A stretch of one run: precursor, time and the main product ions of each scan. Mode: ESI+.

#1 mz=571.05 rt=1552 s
mz | 513.2632 | 513.2823 | 515.2402 | 515.2880 | 517.2371 | 520.3323 | 520.3611 | 520.3804 | 521.3448 | 521.3576 | 521.3672 | 521.3832 | 523.2378 | 523.2570 | 525.1921 | 525.2017 | 525.2339 | 527.2661 | 529.2699 | 539.2220 | 539.2318 | 539.2774 | 541.2679 | 541.2941 | 545.2305 | 549.2833 | 567.2581 | 567.2647
rel_int | 95 | 121 | 89 | 117 | 89 | 123 | 1000 | 241 | 116 | 306 | 259 | 97 | 95 | 103 | 91 | 99 | 89 | 114 | 118 | 98 | 95 | 110 | 90 | 93 | 90 | 95 | 91 | 102

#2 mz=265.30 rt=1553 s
mz | 57.0692 | 67.0513 | 69.0677 | 81.0697 | 91.0535 | 95.0825 | 105.0691 | 107.0833 | 117.0669 | 119.0836 | 121.0974 | 129.0679 | 131.0838 | 133.0990 | 143.0817 | 143.0867 | 145.0989 | 145.1022 | 155.0800 | 155.0852 | 157.0988 | 159.1147 | 169.0985 | 169.1040 | 171.1145 | 181.0994 | 185.1307 | 256.2985
rel_int | 417 | 503 | 452 | 489 | 444 | 489 | 680 | 620 | 514 | 803 | 431 | 493 | 748 | 616 | 800 | 609 | 634 | 606 | 548 | 406 | 1000 | 710 | 455 | 498 | 711 | 481 | 456 | 418

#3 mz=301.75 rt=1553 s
mz | 67.0548 | 81.0672 | 91.0522 | 105.0691 | 105.0720 | 107.0833 | 107.0862 | 109.1004 | 119.0836 | 119.0866 | 121.1005 | 133.0990 | 143.0817 | 143.0850 | 145.0972 | 145.1022 | 147.1165 | 157.0970 | 159.1111 | 159.1165 | 169.1004 | 185.1307 | 195.1164 | 209.1317 | 211.1098 | 297.1832 | 299.1929 | 299.2002
rel_int | 568 | 605 | 985 | 905 | 573 | 1000 | 755 | 585 | 850 | 667 | 643 | 932 | 773 | 617 | 850 | 609 | 659 | 542 | 559 | 651 | 606 | 564 | 557 | 630 | 559 | 601 | 581 | 789

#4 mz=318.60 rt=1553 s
mz | 91.0508 | 105.0677 | 107.0833 | 109.0989 | 119.0820 | 119.0866 | 121.0974 | 131.0838 | 133.0974 | 133.1007 | 135.1166 | 143.0817 | 145.0989 | 145.1022 | 157.0970 | 157.1005 | 159.1147 | 171.1108 | 171.1200 | 195.1125 | 197.1277 | 313.1747 | 313.1821 | 315.1828 | 315.1878 | 315.1953 | 315.2003 | 315.2078
rel_int | 468 | 1000 | 567 | 760 | 943 | 567 | 593 | 723 | 621 | 610 | 501 | 579 | 584 | 804 | 660 | 605 | 706 | 626 | 492 | 477 | 487 | 511 | 527 | 482 | 791 | 529 | 472 | 477

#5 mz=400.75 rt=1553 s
mz | 105.0677 | 107.0833 | 107.0862 | 109.1004 | 119.0820 | 121.0959 | 121.0990 | 123.1126 | 131.0854 | 133.0974 | 133.1007 | 137.0935 | 145.0972 | 145.1022 | 147.1165 | 157.0970 | 159.1129 | 171.1127 | 171.1182 | 173.1276 | 173.1313 | 187.1456 | 197.1277 | 213.1258 | 379.2206 | 381.2162 | 383.2198 | 383.2253
rel_int | 673 | 973 | 894 | 905 | 955 | 857 | 1000 | 706 | 831 | 800 | 780 | 821 | 686 | 762 | 833 | 702 | 917 | 893 | 824 | 712 | 851 | 705 | 671 | 862 | 735 | 814 | 722 | 722

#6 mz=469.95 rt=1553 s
mz | 133.1023 | 236.1438 | 236.1481 | 433.2151 | 435.2424 | 437.2598 | 439.2083 | 439.2348 | 441.2614 | 443.2306 | 443.2602 | 445.2013 | 445.2546 | 447.2357 | 451.2080 | 451.2825 | 453.2560 | 453.3009 | 455.2308 | 455.2698 | 461.2684 | 463.2485 | 467.2517 | 467.2669 | 467.2730 | 468.3145 | 468.3206 | 468.3266
rel_int | 294 | 466 | 550 | 301 | 298 | 522 | 316 | 309 | 298 | 292 | 321 | 305 | 329 | 343 | 329 | 437 | 342 | 313 | 334 | 358 | 393 | 298 | 323 | 340 | 338 | 452 | 628 | 1000

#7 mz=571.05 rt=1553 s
mz | 511.2804 | 513.2219 | 513.2791 | 513.2886 | 515.2530 | 517.2498 | 520.3611 | 520.3740 | 521.3512 | 521.3576 | 521.3640 | 521.3832 | 523.2056 | 523.2410 | 525.2339 | 525.2758 | 529.2473 | 529.2764 | 531.2775 | 537.2743 | 539.2872 | 541.3170 | 545.2732 | 545.3092 | 553.2585 | 557.2713 | 557.2879 | 559.2483
rel_int | 122 | 127 | 120 | 112 | 123 | 120 | 1000 | 467 | 174 | 185 | 286 | 129 | 111 | 125 | 140 | 126 | 125 | 114 | 115 | 123 | 135 | 117 | 112 | 114 | 113 | 117 | 129 | 112

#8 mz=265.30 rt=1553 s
mz | 55.0532 | 67.0548 | 81.0685 | 95.0839 | 105.0677 | 107.0833 | 109.0990 | 109.1019 | 119.0821 | 121.0975 | 129.0680 | 131.0822 | 131.0886 | 133.0975 | 133.1007 | 143.0834 | 145.0972 | 145.1023 | 147.1166 | 157.0988 | 159.1147 | 159.1183 | 169.0968 | 171.1127 | 171.1164 | 173.1314 | 199.1098 | 256.3009
rel_int | 496 | 463 | 530 | 527 | 999 | 675 | 484 | 461 | 1000 | 540 | 511 | 603 | 494 | 576 | 724 | 783 | 857 | 591 | 670 | 817 | 782 | 502 | 641 | 891 | 596 | 449 | 532 | 466

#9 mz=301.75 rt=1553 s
mz | 81.0672 | 91.0509 | 91.0535 | 93.0686 | 105.0677 | 107.0818 | 119.0821 | 121.0990 | 131.0822 | 131.0854 | 133.0958 | 133.1007 | 143.0834 | 145.0972 | 145.1040 | 155.0818 | 157.0971 | 159.1130 | 159.1165 | 169.1004 | 171.1146 | 181.0995 | 183.1172 | 195.1145 | 199.1058 | 199.1117 | 299.1954 | 299.2003
rel_int | 505 | 619 | 629 | 562 | 699 | 493 | 1000 | 609 | 732 | 503 | 495 | 503 | 523 | 551 | 542 | 539 | 643 | 531 | 529 | 621 | 507 | 514 | 509 | 490 | 493 | 539 | 554 | 541

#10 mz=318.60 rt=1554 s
mz | 95.0825 | 105.0663 | 107.0833 | 107.0877 | 109.0990 | 109.1019 | 119.0836 | 121.0975 | 121.1005 | 129.0696 | 133.0975 | 133.1007 | 143.0800 | 143.0834 | 143.0868 | 145.1006 | 147.1166 | 157.0988 | 171.1127 | 183.1115 | 183.1153 | 195.1145 | 197.1298 | 197.1337 | 313.1748 | 315.1830 | 315.1904 | 315.1954
rel_int | 561 | 805 | 768 | 495 | 500 | 594 | 1000 | 667 | 546 | 542 | 726 | 846 | 472 | 473 | 487 | 891 | 546 | 746 | 522 | 481 | 545 | 485 | 635 | 511 | 555 | 535 | 834 | 820

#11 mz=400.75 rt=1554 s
mz | 69.0689 | 107.0833 | 109.0990 | 119.0805 | 121.0975 | 121.1021 | 133.0991 | 133.1023 | 145.0989 | 147.1149 | 149.0933 | 157.0953 | 157.0971 | 159.1130 | 161.1293 | 171.1127 | 171.1164 | 187.1476 | 375.1935 | 377.2140 | 379.2180 | 379.2317 | 383.2255 | 387.2430 | 389.2346 | 391.2314 | 393.2416 | 399.2303
rel_int | 591 | 1000 | 789 | 640 | 909 | 559 | 822 | 767 | 939 | 596 | 579 | 529 | 529 | 688 | 500 | 544 | 528 | 509 | 509 | 556 | 565 | 623 | 547 | 496 | 530 | 507 | 496 | 535

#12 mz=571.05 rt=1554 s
mz | 358.9538 | 360.9434 | 513.2347 | 513.2761 | 515.2054 | 515.2372 | 519.2827 | 520.3358 | 520.3485 | 520.3646 | 520.3710 | 520.3806 | 521.3514 | 521.3610 | 521.3674 | 523.2893 | 525.2566 | 525.2856 | 527.2662 | 533.2891 | 535.2620 | 539.2972 | 541.2518 | 543.2951 | 553.2356 | 555.2186 | 557.2682 | 567.2649
rel_int | 216 | 230 | 233 | 222 | 226 | 207 | 198 | 197 | 409 | 1000 | 751 | 315 | 270 | 228 | 289 | 194 | 206 | 257 | 195 | 212 | 205 | 240 | 233 | 234 | 200 | 197 | 219 | 271

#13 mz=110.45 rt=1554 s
mz | 51.0215 | 53.0376 | 55.0521 | 55.9338 | 56.9410 | 57.9336 | 58.0641 | 59.0719 | 59.9284 | 62.9277 | 64.9256 | 65.0377 | 67.0525 | 67.9337 | 71.9284 | 72.9356 | 77.0370 | 79.0524 | 80.0491 | 81.0685 | 81.9354 | 89.9384 | 91.0535 | 98.9584 | 98.9612 | 103.0527 | 105.0648 | 105.0692
rel_int | 114 | 56 | 78 | 465 | 65 | 1000 | 484 | 158 | 331 | 314 | 79 | 95 | 69 | 54 | 538 | 627 | 201 | 91 | 55 | 50 | 256 | 140 | 195 | 70 | 79 | 46 | 59 | 51

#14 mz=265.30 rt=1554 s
mz | 55.0532 | 81.0697 | 91.0522 | 93.0686 | 95.0853 | 105.0663 | 105.0692 | 107.0862 | 119.0851 | 121.0990 | 129.0680 | 131.0822 | 133.0975 | 143.0817 | 143.0851 | 145.0989 | 155.0818 | 157.0953 | 157.1006 | 159.1130 | 159.1183 | 169.0986 | 171.1146 | 171.1201 | 181.0995 | 183.1115 | 185.1307 | 197.1278
rel_int | 613 | 827 | 661 | 701 | 620 | 716 | 877 | 682 | 954 | 596 | 615 | 814 | 747 | 832 | 908 | 1000 | 620 | 635 | 895 | 737 | 563 | 732 | 707 | 675 | 568 | 564 | 584 | 599

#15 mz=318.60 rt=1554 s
mz | 105.0677 | 107.0818 | 109.0990 | 119.0821 | 119.0851 | 121.0959 | 133.0991 | 133.1023 | 143.0817 | 145.0955 | 145.1006 | 147.1166 | 157.0988 | 157.1041 | 159.1147 | 171.1146 | 171.1164 | 209.1257 | 211.1445 | 252.1352 | 297.1518 | 297.1566 | 313.1797 | 315.1580 | 315.1655 | 315.1830 | 315.1929 | 315.2054
rel_int | 821 | 838 | 730 | 1000 | 629 | 587 | 877 | 559 | 729 | 618 | 709 | 713 | 874 | 546 | 636 | 664 | 664 | 625 | 569 | 570 | 568 | 647 | 663 | 630 | 684 | 802 | 877 | 640

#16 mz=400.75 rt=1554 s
mz | 93.0673 | 95.0839 | 107.0833 | 109.1004 | 119.0805 | 119.0851 | 121.0990 | 123.1142 | 123.1173 | 131.0822 | 133.0975 | 133.1007 | 135.0775 | 145.0989 | 147.1166 | 157.0988 | 159.1130 | 173.1277 | 185.1307 | 197.1298 | 373.1974 | 375.2234 | 379.2152 | 381.2054 | 383.2282 | 385.2206 | 391.2258 | 393.2361
rel_int | 634 | 735 | 927 | 854 | 756 | 876 | 1000 | 721 | 770 | 611 | 756 | 861 | 650 | 894 | 916 | 743 | 783 | 643 | 874 | 604 | 641 | 660 | 694 | 988 | 966 | 670 | 604 | 851

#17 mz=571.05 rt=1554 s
mz | 358.9484 | 511.2647 | 513.2316 | 513.2411 | 513.2793 | 513.2920 | 515.2340 | 515.2532 | 515.2755 | 519.2699 | 520.3582 | 520.3677 | 520.3806 | 521.3770 | 523.2411 | 523.2604 | 525.2309 | 529.2636 | 529.2766 | 539.2711 | 541.2355 | 541.2518 | 543.2722 | 557.2582 | 557.2781 | 557.2881 | 563.2862 | 567.2549
rel_int | 452 | 414 | 454 | 477 | 472 | 438 | 634 | 578 | 438 | 466 | 1000 | 740 | 495 | 485 | 414 | 564 | 659 | 455 | 527 | 450 | 490 | 481 | 443 | 465 | 416 | 417 | 413 | 435

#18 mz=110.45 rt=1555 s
mz | 51.0215 | 53.0376 | 55.0532 | 55.9338 | 56.9410 | 57.9337 | 58.0641 | 59.0730 | 59.9296 | 62.9277 | 64.9257 | 65.0354 | 65.0377 | 67.0525 | 67.9337 | 71.9284 | 72.9356 | 77.0370 | 79.0512 | 79.0536 | 80.0466 | 80.0491 | 81.9354 | 89.9384 | 91.0536 | 98.9599 | 105.0649 | 105.0692
rel_int | 109 | 74 | 89 | 527 | 77 | 1000 | 522 | 177 | 343 | 330 | 88 | 123 | 124 | 98 | 69 | 647 | 648 | 249 | 119 | 108 | 66 | 64 | 244 | 140 | 223 | 106 | 63 | 101

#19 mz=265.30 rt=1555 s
mz | 55.0543 | 81.0685 | 93.0700 | 95.0826 | 95.0853 | 105.0663 | 105.0692 | 107.0848 | 119.0837 | 121.1006 | 131.0807 | 131.0839 | 133.0959 | 133.0991 | 143.0801 | 143.0835 | 143.0868 | 145.0973 | 145.1007 | 157.0971 | 157.1024 | 159.1113 | 159.1166 | 171.1128 | 175.1099 | 185.1308 | 256.2987 | 256.3032
rel_int | 548 | 664 | 432 | 472 | 483 | 903 | 817 | 591 | 948 | 577 | 535 | 478 | 511 | 741 | 730 | 728 | 544 | 688 | 646 | 770 | 1000 | 443 | 636 | 572 | 446 | 640 | 441 | 472

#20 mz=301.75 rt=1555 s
mz | 81.0685 | 91.0522 | 95.0840 | 105.0663 | 107.0819 | 107.0848 | 109.0990 | 119.0806 | 119.0852 | 123.0800 | 133.1008 | 135.0792 | 143.0818 | 145.0990 | 147.1149 | 157.0989 | 159.1166 | 169.1005 | 171.1128 | 171.1165 | 183.1134 | 185.1308 | 199.1079 | 239.1479 | 297.1810 | 299.1640 | 299.1955 | 299.2028
rel_int | 615 | 531 | 577 | 1000 | 569 | 802 | 706 | 539 | 709 | 594 | 767 | 711 | 590 | 639 | 587 | 688 | 658 | 587 | 667 | 621 | 518 | 580 | 831 | 892 | 551 | 596 | 583 | 644

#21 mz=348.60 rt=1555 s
mz | 81.0672 | 95.0826 | 95.0853 | 105.0663 | 105.0692 | 107.0819 | 107.0863 | 109.0990 | 119.0806 | 119.0837 | 121.0975 | 133.0959 | 133.1008 | 143.0835 | 145.1007 | 147.1115 | 147.1167 | 157.0989 | 159.1148 | 173.1278 | 175.1099 | 185.1308 | 187.1074 | 244.1279 | 244.1323 | 327.1585 | 328.3582 | 345.1699
rel_int | 454 | 512 | 508 | 474 | 479 | 580 | 426 | 665 | 463 | 925 | 651 | 538 | 476 | 528 | 540 | 583 | 428 | 527 | 657 | 494 | 428 | 438 | 443 | 868 | 1000 | 524 | 519 | 429

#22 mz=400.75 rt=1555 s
mz | 81.0685 | 107.0848 | 109.0990 | 119.0806 | 119.0867 | 121.1006 | 123.1158 | 133.0975 | 143.0818 | 145.0973 | 145.1007 | 147.1133 | 147.1167 | 157.0971 | 159.1130 | 159.1184 | 171.1183 | 173.0945 | 185.1308 | 187.1093 | 377.2469 | 381.1946 | 383.2201 | 383.2366 | 385.1959 | 385.2372 | 387.2348 | 393.2307
rel_int | 543 | 725 | 685 | 686 | 853 | 605 | 578 | 651 | 558 | 769 | 643 | 748 | 826 | 684 | 1000 | 754 | 527 | 578 | 572 | 612 | 674 | 546 | 549 | 533 | 639 | 753 | 646 | 583

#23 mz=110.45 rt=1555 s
mz | 51.0215 | 53.0376 | 55.0532 | 55.9327 | 56.9410 | 57.9337 | 58.0641 | 59.0719 | 59.9296 | 62.9277 | 64.9257 | 65.0377 | 67.0525 | 67.9337 | 71.9284 | 72.9356 | 77.0370 | 79.0524 | 80.0479 | 81.0685 | 81.9354 | 89.9371 | 89.9398 | 91.0536 | 98.9585 | 98.9613 | 105.0663 | 105.0692
rel_int | 124 | 52 | 108 | 468 | 91 | 1000 | 494 | 183 | 324 | 340 | 85 | 117 | 80 | 54 | 651 | 639 | 208 | 102 | 71 | 53 | 277 | 113 | 126 | 191 | 102 | 74 | 87 | 74

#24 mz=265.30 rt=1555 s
mz | 55.0543 | 81.0660 | 81.0685 | 93.0700 | 95.0853 | 105.0663 | 105.0692 | 107.0848 | 119.0837 | 121.0991 | 121.1021 | 131.0839 | 133.0975 | 143.0784 | 143.0818 | 145.0973 | 145.1007 | 147.1133 | 155.0836 | 157.0989 | 157.1024 | 159.1148 | 159.1184 | 169.0987 | 171.1128 | 171.1183 | 183.1134 | 199.1455
rel_int | 452 | 497 | 575 | 461 | 513 | 903 | 822 | 628 | 880 | 562 | 429 | 897 | 603 | 521 | 684 | 689 | 633 | 481 | 489 | 1000 | 638 | 591 | 530 | 691 | 559 | 526 | 478 | 431

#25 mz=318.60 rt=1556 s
mz | 81.0685 | 95.0853 | 105.0678 | 107.0834 | 109.0976 | 119.0821 | 121.0991 | 131.0823 | 133.1008 | 145.0973 | 145.1007 | 157.1006 | 159.1166 | 171.1183 | 211.1426 | 252.1331 | 252.1420 | 280.1310 | 297.1592 | 297.1640 | 311.1583 | 313.1799 | 315.1631 | 315.1706 | 315.1806 | 315.1856 | 315.1931 | 315.1980
rel_int | 421 | 400 | 513 | 481 | 441 | 647 | 520 | 438 | 491 | 530 | 492 | 415 | 481 | 417 | 393 | 622 | 443 | 710 | 627 | 565 | 406 | 458 | 567 | 1000 | 446 | 572 | 583 | 420

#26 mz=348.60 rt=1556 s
mz | 81.0672 | 93.0673 | 95.0853 | 105.0678 | 105.0706 | 107.0834 | 109.0990 | 119.0837 | 121.0991 | 131.0823 | 133.0991 | 133.1024 | 135.1135 | 143.0851 | 145.0990 | 157.0971 | 159.0776 | 159.1095 | 159.1148 | 161.0973 | 183.1134 | 187.1093 | 244.1301 | 244.1367 | 327.1636 | 328.3531 | 328.3582 | 345.1595
rel_int | 439 | 464 | 455 | 543 | 475 | 864 | 550 | 757 | 1000 | 559 | 549 | 442 | 447 | 491 | 599 | 594 | 453 | 540 | 555 | 443 | 470 | 447 | 670 | 581 | 471 | 698 | 520 | 437

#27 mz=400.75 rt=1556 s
mz | 95.0840 | 107.0819 | 109.0976 | 119.0821 | 119.0852 | 121.1006 | 131.0823 | 133.1008 | 145.0973 | 145.1007 | 147.1133 | 147.1167 | 157.0971 | 159.1130 | 159.1166 | 161.0919 | 161.0955 | 171.1128 | 173.0945 | 173.1315 | 183.1153 | 199.1435 | 377.2250 | 381.2412 | 383.2119 | 383.2201 | 385.2345 | 395.2181
rel_int | 698 | 783 | 812 | 949 | 884 | 870 | 608 | 1000 | 932 | 648 | 772 | 661 | 642 | 858 | 660 | 715 | 608 | 749 | 713 | 805 | 773 | 618 | 617 | 630 | 713 | 946 | 772 | 614

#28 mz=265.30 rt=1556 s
mz | 55.0532 | 67.0525 | 69.0677 | 81.0685 | 93.0687 | 95.0812 | 95.0840 | 105.0678 | 107.0848 | 109.0990 | 119.0837 | 121.0975 | 121.1006 | 131.0823 | 133.1008 | 143.0835 | 145.0990 | 145.1023 | 155.0818 | 157.0971 | 157.1006 | 159.1148 | 169.0987 | 171.1128 | 171.1165 | 173.1296 | 183.1134 | 197.1298
rel_int | 452 | 453 | 593 | 688 | 507 | 600 | 750 | 1000 | 621 | 499 | 715 | 486 | 537 | 670 | 769 | 750 | 878 | 688 | 604 | 668 | 812 | 639 | 544 | 652 | 628 | 470 | 531 | 552

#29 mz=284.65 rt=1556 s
mz | 95.0840 | 105.0663 | 105.0692 | 107.0833 | 109.0990 | 119.0837 | 119.0867 | 121.0960 | 131.0839 | 133.0975 | 135.0776 | 143.0851 | 145.0956 | 145.1007 | 145.1040 | 155.0836 | 157.0971 | 157.1006 | 159.1130 | 159.1166 | 171.1146 | 201.0520 | 207.1167 | 227.1382 | 227.1425 | 277.1594 | 280.1075 | 280.1122
rel_int | 472 | 494 | 610 | 671 | 569 | 667 | 629 | 452 | 559 | 622 | 468 | 500 | 553 | 619 | 469 | 470 | 495 | 521 | 653 | 545 | 646 | 1000 | 462 | 697 | 668 | 547 | 711 | 736

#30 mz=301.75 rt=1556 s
mz | 91.0509 | 105.0692 | 105.0721 | 107.0833 | 119.0806 | 119.0837 | 121.0975 | 129.0680 | 131.0839 | 133.0959 | 135.0759 | 145.0973 | 145.1007 | 157.0989 | 159.1130 | 171.1128 | 173.0963 | 181.0996 | 183.1134 | 183.1172 | 195.1166 | 197.1318 | 199.1098 | 209.1278 | 221.1293 | 297.1834 | 299.1931 | 299.1979
rel_int | 731 | 750 | 633 | 773 | 859 | 986 | 657 | 548 | 595 | 607 | 540 | 870 | 837 | 946 | 731 | 667 | 736 | 703 | 555 | 817 | 614 | 616 | 1000 | 700 | 605 | 673 | 758 | 769

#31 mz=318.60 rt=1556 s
mz | 105.0678 | 107.0833 | 109.0975 | 119.0852 | 121.0975 | 121.1006 | 129.1015 | 133.0975 | 143.0851 | 145.0990 | 145.1023 | 147.1132 | 157.0954 | 173.1314 | 252.1353 | 252.1398 | 280.1286 | 280.1357 | 282.0186 | 284.0190 | 297.1616 | 297.1664 | 313.1749 | 315.1606 | 315.1681 | 315.1781 | 315.1855 | 315.1955
rel_int | 529 | 608 | 633 | 699 | 513 | 601 | 567 | 659 | 522 | 560 | 551 | 484 | 568 | 595 | 749 | 554 | 680 | 701 | 458 | 474 | 1000 | 588 | 604 | 813 | 856 | 803 | 513 | 464

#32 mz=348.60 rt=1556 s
mz | 69.0689 | 81.0685 | 93.0687 | 95.0840 | 105.0678 | 107.0819 | 109.1005 | 119.0837 | 121.1006 | 133.1008 | 143.0835 | 145.0990 | 147.1132 | 157.0989 | 159.1148 | 159.1201 | 171.1109 | 171.1146 | 173.0945 | 173.1296 | 183.1134 | 197.1279 | 327.1509 | 327.1560 | 327.1611 | 328.3556 | 339.1944 | 345.1751
rel_int | 631 | 582 | 691 | 737 | 666 | 962 | 691 | 906 | 952 | 1000 | 621 | 715 | 654 | 709 | 670 | 582 | 644 | 609 | 586 | 578 | 667 | 581 | 682 | 639 | 637 | 717 | 569 | 708

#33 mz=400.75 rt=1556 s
mz | 81.0672 | 105.0678 | 107.0833 | 109.1005 | 119.0837 | 121.1006 | 123.0799 | 133.0959 | 133.0991 | 135.0776 | 137.0936 | 145.0956 | 145.0990 | 145.1023 | 147.1149 | 157.0989 | 159.1148 | 171.1146 | 173.0927 | 183.1134 | 383.2228 | 383.2311 | 385.2317 | 385.2455 | 387.2320 | 389.2431 | 397.2329 | 399.2108
rel_int | 774 | 651 | 861 | 896 | 1000 | 854 | 602 | 558 | 887 | 636 | 613 | 748 | 972 | 672 | 588 | 790 | 655 | 698 | 590 | 558 | 648 | 530 | 533 | 523 | 605 | 554 | 563 | 630

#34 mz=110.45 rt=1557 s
mz | 51.0225 | 53.0376 | 55.0532 | 55.9327 | 56.9410 | 57.9337 | 58.0641 | 59.0719 | 59.9296 | 62.9277 | 64.9257 | 65.0377 | 67.0525 | 67.9325 | 71.9284 | 72.9356 | 77.0370 | 79.0536 | 80.0479 | 81.0672 | 81.9354 | 89.9371 | 91.0509 | 91.0549 | 91.0589 | 98.9612 | 103.9555 | 105.0678
rel_int | 107 | 68 | 106 | 427 | 100 | 1000 | 465 | 190 | 324 | 389 | 83 | 117 | 88 | 47 | 625 | 632 | 282 | 140 | 47 | 55 | 247 | 140 | 155 | 180 | 43 | 86 | 44 | 107

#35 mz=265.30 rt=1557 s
mz | 81.0698 | 93.0673 | 95.0853 | 105.0692 | 107.0819 | 107.0848 | 109.1005 | 117.0669 | 119.0837 | 121.0960 | 121.0990 | 129.0680 | 131.0855 | 133.0991 | 143.0835 | 145.0973 | 145.1023 | 155.0818 | 157.0989 | 159.1095 | 159.1148 | 169.0987 | 171.1128 | 171.1183 | 173.1296 | 183.1172 | 185.1308 | 197.1318
rel_int | 494 | 537 | 722 | 1000 | 587 | 654 | 562 | 528 | 909 | 542 | 559 | 562 | 682 | 764 | 871 | 941 | 618 | 632 | 810 | 609 | 540 | 597 | 749 | 603 | 596 | 540 | 542 | 556

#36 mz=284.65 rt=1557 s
mz | 81.0685 | 95.0853 | 105.0663 | 105.0692 | 107.0833 | 107.0863 | 109.0975 | 119.0821 | 131.0823 | 131.0855 | 133.0975 | 133.1024 | 137.0936 | 143.0801 | 145.0956 | 145.0990 | 156.0905 | 157.0989 | 159.1130 | 169.1023 | 171.1128 | 173.1314 | 183.1115 | 185.1308 | 197.1298 | 227.1382 | 227.1425 | 280.1075
rel_int | 607 | 563 | 659 | 872 | 911 | 561 | 755 | 1000 | 624 | 619 | 572 | 688 | 584 | 579 | 732 | 982 | 552 | 861 | 740 | 700 | 734 | 571 | 693 | 593 | 610 | 723 | 619 | 798

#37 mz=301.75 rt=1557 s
mz | 55.0542 | 81.0672 | 91.0522 | 105.0663 | 105.0692 | 107.0848 | 119.0821 | 119.0867 | 129.0680 | 131.0790 | 133.0959 | 133.0991 | 143.0818 | 143.0851 | 145.0990 | 157.0971 | 157.1006 | 159.1130 | 169.0968 | 173.1314 | 183.1153 | 195.1107 | 195.1166 | 199.1078 | 209.1299 | 239.1392 | 299.1979 | 299.2028
rel_int | 520 | 589 | 750 | 1000 | 605 | 872 | 767 | 735 | 732 | 545 | 626 | 639 | 601 | 504 | 723 | 602 | 786 | 725 | 632 | 493 | 541 | 514 | 628 | 608 | 503 | 510 | 635 | 541

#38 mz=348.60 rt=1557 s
mz | 81.0685 | 93.0673 | 93.0700 | 105.0678 | 107.0833 | 107.0877 | 109.0990 | 119.0837 | 121.0990 | 123.1127 | 133.1008 | 135.0792 | 135.1134 | 143.0868 | 145.0990 | 147.1115 | 157.0989 | 159.1148 | 169.1005 | 171.1146 | 185.1308 | 223.1485 | 327.1560 | 328.3531 | 328.3582 | 328.3633 | 329.1880 | 343.2191
rel_int | 436 | 500 | 440 | 631 | 684 | 405 | 503 | 1000 | 748 | 461 | 602 | 410 | 456 | 419 | 636 | 419 | 633 | 538 | 561 | 495 | 446 | 410 | 427 | 652 | 668 | 556 | 430 | 407

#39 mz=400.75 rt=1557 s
mz | 95.0840 | 107.0819 | 107.0848 | 109.0975 | 119.0837 | 121.0990 | 131.0823 | 133.0959 | 133.0991 | 145.0990 | 145.1040 | 147.1115 | 147.1149 | 157.1006 | 159.1130 | 171.1146 | 173.1277 | 187.1458 | 375.2045 | 381.2055 | 381.2329 | 383.2119 | 383.2173 | 383.2311 | 383.2421 | 387.2099 | 391.2204 | 399.2164
rel_int | 722 | 647 | 588 | 733 | 1000 | 747 | 573 | 889 | 935 | 826 | 599 | 641 | 794 | 667 | 714 | 641 | 696 | 571 | 662 | 580 | 576 | 570 | 696 | 621 | 583 | 613 | 592 | 594

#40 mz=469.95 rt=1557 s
mz | 109.1005 | 133.0991 | 159.1148 | 171.1146 | 195.0460 | 437.2454 | 437.2601 | 439.2292 | 441.2381 | 443.2250 | 445.2549 | 447.2478 | 449.2661 | 451.2829 | 453.2444 | 455.2701 | 455.2791 | 457.2553 | 459.2328 | 459.2388 | 459.2659 | 461.2718 | 463.2730 | 465.2453 | 465.2907 | 467.2430 | 467.2521 | 467.2642
rel_int | 721 | 593 | 632 | 637 | 1000 | 781 | 728 | 733 | 644 | 577 | 780 | 688 | 603 | 585 | 657 | 729 | 592 | 642 | 713 | 600 | 658 | 625 | 609 | 585 | 616 | 814 | 627 | 719

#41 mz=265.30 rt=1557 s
mz | 55.0521 | 69.0677 | 81.0672 | 91.0522 | 95.0825 | 105.0677 | 107.0818 | 109.0975 | 119.0836 | 121.0990 | 129.0680 | 131.0838 | 133.0958 | 133.1007 | 143.0800 | 143.0834 | 145.0989 | 155.0818 | 157.0988 | 159.1130 | 159.1165 | 169.0968 | 171.1146 | 183.1134 | 185.1288 | 197.1317 | 199.1454 | 256.2986
rel_int | 521 | 565 | 608 | 506 | 578 | 1000 | 708 | 524 | 861 | 603 | 645 | 912 | 531 | 515 | 594 | 958 | 978 | 486 | 896 | 632 | 784 | 544 | 717 | 689 | 457 | 696 | 463 | 476

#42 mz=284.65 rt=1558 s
mz | 83.0856 | 95.0853 | 105.0677 | 105.0706 | 107.0833 | 109.0975 | 119.0821 | 119.0851 | 121.0990 | 133.0991 | 143.0817 | 143.0851 | 145.0989 | 147.1115 | 147.1149 | 157.0971 | 157.1006 | 159.1130 | 171.1109 | 183.1134 | 183.1172 | 185.1269 | 199.1434 | 223.1463 | 227.1360 | 227.1403 | 280.1074 | 280.1144
rel_int | 534 | 485 | 955 | 469 | 709 | 473 | 740 | 506 | 522 | 540 | 638 | 548 | 1000 | 524 | 554 | 595 | 562 | 629 | 512 | 501 | 600 | 473 | 481 | 500 | 640 | 663 | 495 | 520

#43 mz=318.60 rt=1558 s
mz | 105.0677 | 107.0848 | 119.0821 | 119.0851 | 121.1005 | 129.1015 | 131.0854 | 133.0975 | 133.1007 | 145.0938 | 145.0989 | 183.1172 | 185.1307 | 237.1179 | 252.1352 | 252.1397 | 280.1285 | 282.0185 | 297.1494 | 297.1566 | 297.1615 | 313.1723 | 313.1773 | 315.1630 | 315.1680 | 315.1730 | 315.1830 | 315.1879
rel_int | 632 | 476 | 598 | 677 | 697 | 507 | 483 | 486 | 515 | 486 | 583 | 459 | 467 | 458 | 657 | 725 | 544 | 512 | 544 | 715 | 750 | 475 | 486 | 838 | 1000 | 906 | 708 | 520

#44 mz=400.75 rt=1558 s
mz | 81.0685 | 107.0818 | 107.0848 | 109.0990 | 109.1034 | 119.0821 | 123.0768 | 123.1126 | 133.0975 | 145.0972 | 157.0988 | 159.1130 | 159.1165 | 171.1146 | 173.0963 | 183.1152 | 372.0944 | 372.0999 | 377.1703 | 379.1879 | 381.2355 | 383.2227 | 383.2282 | 383.2419 | 383.2529 | 385.1599 | 385.2288 | 395.2514
rel_int | 663 | 854 | 778 | 829 | 637 | 724 | 671 | 640 | 1000 | 761 | 862 | 712 | 800 | 658 | 652 | 673 | 806 | 730 | 614 | 616 | 625 | 615 | 687 | 669 | 710 | 633 | 730 | 641

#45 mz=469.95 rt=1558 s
mz | 121.1005 | 145.0228 | 195.0479 | 221.0249 | 221.0312 | 221.0353 | 435.2396 | 435.2542 | 435.2630 | 437.2188 | 437.2365 | 437.2629 | 437.2717 | 441.1937 | 441.2291 | 441.2379 | 447.2536 | 449.2302 | 451.2409 | 451.2708 | 457.2491 | 457.2671 | 459.2356 | 461.1872 | 465.2784 | 465.2845 | 467.2337 | 467.2762
rel_int | 380 | 434 | 1000 | 348 | 400 | 343 | 360 | 352 | 424 | 374 | 359 | 334 | 379 | 377 | 379 | 350 | 364 | 355 | 347 | 336 | 338 | 352 | 341 | 367 | 459 | 433 | 385 | 371

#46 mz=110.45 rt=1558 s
mz | 51.0215 | 53.0356 | 53.0376 | 55.0532 | 55.9338 | 56.9410 | 57.9336 | 58.0641 | 59.0719 | 59.9295 | 62.9277 | 64.9256 | 65.0377 | 67.0536 | 67.9337 | 71.9284 | 72.9356 | 77.0370 | 79.0549 | 80.0478 | 81.0685 | 81.9366 | 83.9362 | 89.9384 | 91.0535 | 93.0673 | 98.9612 | 105.0677
rel_int | 148 | 53 | 91 | 123 | 437 | 72 | 1000 | 491 | 206 | 323 | 332 | 80 | 150 | 129 | 80 | 654 | 656 | 343 | 149 | 90 | 56 | 242 | 52 | 107 | 341 | 57 | 68 | 142

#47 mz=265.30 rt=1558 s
mz | 69.0689 | 81.0659 | 95.0825 | 95.0866 | 105.0677 | 107.0804 | 107.0833 | 119.0836 | 119.0867 | 121.0975 | 129.0680 | 131.0806 | 131.0838 | 133.0991 | 143.0834 | 145.0989 | 147.1149 | 155.0818 | 155.0853 | 157.1006 | 157.1041 | 159.1165 | 169.0986 | 171.1109 | 171.1146 | 185.1307 | 199.1454 | 209.1298
rel_int | 739 | 568 | 488 | 525 | 911 | 488 | 685 | 804 | 735 | 617 | 529 | 477 | 670 | 711 | 877 | 1000 | 531 | 553 | 604 | 897 | 504 | 766 | 572 | 753 | 662 | 607 | 542 | 493

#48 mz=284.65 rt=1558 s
mz | 93.0686 | 95.0839 | 105.0663 | 107.0833 | 107.0877 | 119.0836 | 121.1005 | 131.0822 | 133.0991 | 143.0800 | 143.0834 | 145.0955 | 145.0989 | 147.1132 | 157.0971 | 157.1006 | 159.1147 | 169.0986 | 171.1109 | 171.1182 | 183.1152 | 185.1307 | 193.0999 | 197.1317 | 209.1318 | 227.1403 | 280.1097 | 282.2189
rel_int | 682 | 534 | 732 | 824 | 667 | 992 | 686 | 520 | 601 | 562 | 679 | 917 | 857 | 626 | 718 | 1000 | 643 | 617 | 733 | 547 | 714 | 830 | 678 | 672 | 669 | 851 | 707 | 514

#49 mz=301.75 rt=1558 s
mz | 67.0525 | 81.0685 | 91.0509 | 105.0663 | 107.0818 | 109.0975 | 119.0805 | 119.0836 | 121.0990 | 131.0838 | 133.0975 | 133.1007 | 143.0834 | 145.0989 | 155.0835 | 157.1006 | 159.1147 | 169.1004 | 171.1127 | 171.1164 | 183.1152 | 185.1288 | 199.1098 | 213.1238 | 221.1272 | 297.1808 | 299.1930 | 299.2027
rel_int | 454 | 581 | 511 | 472 | 501 | 454 | 613 | 1000 | 469 | 483 | 616 | 562 | 535 | 748 | 441 | 694 | 471 | 492 | 506 | 475 | 461 | 457 | 423 | 427 | 453 | 554 | 586 | 458

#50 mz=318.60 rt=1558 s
mz | 105.0677 | 107.0833 | 109.0990 | 119.0836 | 121.0990 | 129.0999 | 131.0838 | 133.0958 | 133.1023 | 135.0791 | 143.0851 | 145.1006 | 157.0971 | 159.1165 | 183.1152 | 209.0952 | 252.1352 | 280.1309 | 282.0208 | 297.1566 | 313.1773 | 315.1655 | 315.1730 | 315.1805 | 315.1854 | 315.1904 | 315.1954 | 315.2004
rel_int | 606 | 543 | 449 | 1000 | 575 | 493 | 416 | 411 | 444 | 392 | 485 | 450 | 605 | 665 | 483 | 408 | 497 | 435 | 411 | 646 | 444 | 778 | 662 | 410 | 526 | 466 | 415 | 455

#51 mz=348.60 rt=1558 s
mz | 81.0672 | 95.0853 | 105.0677 | 107.0818 | 107.0848 | 107.0877 | 109.0975 | 119.0821 | 121.0975 | 121.1005 | 131.0806 | 133.0958 | 133.0991 | 135.0791 | 143.0834 | 145.0989 | 147.1149 | 149.0933 | 157.0988 | 159.1130 | 159.1165 | 171.1146 | 185.1326 | 199.1454 | 328.3530 | 328.3580 | 328.3631 | 335.1984
rel_int | 594 | 556 | 873 | 643 | 751 | 530 | 724 | 1000 | 656 | 697 | 493 | 681 | 539 | 556 | 684 | 713 | 583 | 492 | 656 | 699 | 573 | 584 | 498 | 510 | 672 | 680 | 498 | 498

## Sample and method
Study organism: Water
Preparation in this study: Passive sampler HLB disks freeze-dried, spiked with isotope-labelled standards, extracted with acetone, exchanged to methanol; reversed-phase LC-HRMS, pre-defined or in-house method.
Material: river water passive sampler extract
Method: in-house method, reversed-phase LC-HRMS
MassIVE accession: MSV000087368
